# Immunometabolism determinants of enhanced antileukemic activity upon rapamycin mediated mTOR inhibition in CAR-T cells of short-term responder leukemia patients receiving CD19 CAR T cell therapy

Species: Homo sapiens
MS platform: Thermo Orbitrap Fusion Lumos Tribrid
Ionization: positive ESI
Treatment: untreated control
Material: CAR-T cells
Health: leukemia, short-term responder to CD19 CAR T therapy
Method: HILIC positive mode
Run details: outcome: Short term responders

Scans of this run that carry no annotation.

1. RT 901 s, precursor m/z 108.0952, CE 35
over 33%: 50.7258; 59.7976; 62.3076; 75.4256; 82.4519; 88.5420; 97.4025.

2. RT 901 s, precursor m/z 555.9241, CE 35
over 33%: 172.0234; 258.8417; 355.1327; 375.1200.

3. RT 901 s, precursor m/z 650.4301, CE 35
over 33%: 166.1743; 172.9459; 221.9243; 374.2961.

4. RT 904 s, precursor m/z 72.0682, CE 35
over 33%: 42.0337; 43.0415; 55.0540; 57.0571. 8 to 33%: 44.0493; 56.0493. up to 8%: 53.0384; 57.8514; 59.0995.

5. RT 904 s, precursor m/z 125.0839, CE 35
over 33%: 42.0337; 43.0370. up to 8%: 43.0307; 125.0832.

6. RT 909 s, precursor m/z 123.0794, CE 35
over 33%: 42.0337. 8 to 33%: 41.0259; 82.0523; 123.0790. up to 8%: 64.9217.

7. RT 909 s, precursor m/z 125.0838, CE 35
over 33%: 42.0337; 43.0370. up to 8%: 43.0307; 83.0603; 125.0838.

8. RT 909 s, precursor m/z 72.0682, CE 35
over 33%: 42.0337; 55.0540; 57.0571. 8 to 33%: 43.0415; 44.0494; 56.0493. up to 8%: 41.3985; 43.0177; 53.0384; 54.0337; 55.0177; 58.4261.

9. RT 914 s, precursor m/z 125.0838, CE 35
over 33%: 42.0337; 43.0371. up to 8%: 92.9818; 125.0837.

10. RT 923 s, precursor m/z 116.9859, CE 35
over 33%: 41.2037; 45.1279; 46.7222; 47.6534; 59.7197; 62.3041; 63.3233; 63.4335; 67.9797; 71.9298; 81.8966; 100.3982.

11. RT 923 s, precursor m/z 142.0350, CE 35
over 33%: 51.9767; 57.0661; 64.0667; 65.0841.

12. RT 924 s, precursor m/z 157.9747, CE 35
over 33%: 60.0484; 85.0275; 92.9415; 95.0541; 100.9341; 115.1491; 124.9198; 126.8725.

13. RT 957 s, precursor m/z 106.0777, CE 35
over 33%: 91.0540. 8 to 33%: 65.0384. up to 8%: 106.0774.

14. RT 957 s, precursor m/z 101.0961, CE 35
over 33%: 44.2866; 49.0722; 63.1756; 81.1108; 99.4540.
